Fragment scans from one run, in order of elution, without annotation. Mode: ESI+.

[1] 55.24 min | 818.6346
184.0136 75, 550.4237 5, 633.7097 82, 676.4608 14, 677.6172 97, 695.5906 4, 757.7383 3, 758.6675 17, 759.6011 41, 760.6776 100, 774.6305 19, 775.6658 14, 799.8164 4, 800.7125 37

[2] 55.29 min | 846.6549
183.9660 100, 478.3573 4, 508.4948 3, 562.3203 4, 564.2238 7, 568.3751 33, 605.7400 3, 661.7599 46, 663.6858 5, 705.6282 81, 759.6310 3, 775.6993 6, 783.7521 4, 786.6924 7, 787.5498 42, 788.6857 10, 828.5437 24, 829.5250 5

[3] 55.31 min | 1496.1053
734.6180 72, 735.6372 95, 736.6887 48, 748.7484 24, 749.7583 18, 750.6368 15, 760.6183 58, 761.6631 100, 762.6683 89, 763.8171 6, 774.7161 11, 775.6879 11, 776.7056 9, 917.6779 6, 918.7964 10, 919.8226 6, 944.7837 4, 945.8257 4, 1437.2118 13

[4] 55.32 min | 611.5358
215.1603 4, 221.0940 3, 255.2845 17, 256.2459 5, 261.2849 4, 277.2775 9, 279.2677 97, 281.1033 5, 283.2342 100, 284.2407 32, 295.2815 4, 297.3177 3, 311.2787 19, 312.2534 9, 313.2463 9, 328.3813 5, 329.2731 3, 355.0630 50, 356.0728 64, 357.1756 24, 371.2486 4, 372.1751 4, 373.1703 3, 537.6439 4, 553.5927 3, 575.6382 7, 578.2258 6, 593.5544 40, 594.4281 5

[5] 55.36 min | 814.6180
184.0007 100, 185.0092 21, 186.0050 6, 673.5555 21, 771.5189 37

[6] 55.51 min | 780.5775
93.0695 4, 95.0851 4, 104.1066 28, 107.0849 3, 121.1006 3, 124.9988 6, 132.1012 7, 146.9810 34, 184.0723 100, 293.3026 3, 389.2994 3, 390.3089 6, 391.3115 7, 575.4999 6, 597.4742 6

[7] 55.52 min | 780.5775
184.0142 6, 389.3246 19, 390.3117 80, 391.2869 100, 392.2784 48, 393.2782 8, 394.2753 7, 395.3221 5, 597.6219 7, 639.6111 8, 721.5404 36, 761.6530 7, 762.6285 31

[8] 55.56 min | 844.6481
184.0964 11, 397.3614 4, 463.3835 3, 542.3775 4, 605.6599 4, 657.5418 3, 659.6686 100, 703.7295 28, 721.9532 5, 746.5095 4, 783.2161 4, 784.8939 3, 785.5107 6, 786.6724 100, 787.4049 3, 788.6879 3, 801.7957 5, 826.7194 17

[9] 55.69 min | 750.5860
184.0400 100, 184.9999 26, 186.0105 10, 364.2642 14, 387.3633 7, 390.2800 10, 625.6660 4, 626.6031 24, 732.5532 8

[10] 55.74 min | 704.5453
184.0723 100, 185.0762 10, 266.2827 3, 267.2857 3, 313.2721 6, 314.2755 11, 315.2786 7, 339.2881 47, 340.2914 79, 341.2941 51, 364.2596 8, 365.2629 13, 366.2657 7, 686.5362 4

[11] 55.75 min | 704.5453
184.0229 13, 314.2838 3, 339.3107 17, 340.3142 28, 341.2949 20, 364.2996 67, 365.2678 100, 366.2463 55, 366.9778 4, 390.3060 10, 391.3002 17, 392.3148 13, 686.6283 43

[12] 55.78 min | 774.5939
184.0023 77, 385.2658 10, 386.2318 7, 390.2508 30, 509.3100 4, 633.5898 18, 650.5771 3, 651.5648 9, 731.5399 100, 756.6465 6

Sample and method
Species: Mus musculus
MS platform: LTQ Orbitrap Velos Pro
Method: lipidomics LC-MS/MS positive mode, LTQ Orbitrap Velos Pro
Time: 7 days
Material: lung
Dataset: Mouse lung lipidomics response to a wild type infectious clone of H7N9 Influenza virus and mutants
Keywords: omics, lipidomics, H7N9
Repository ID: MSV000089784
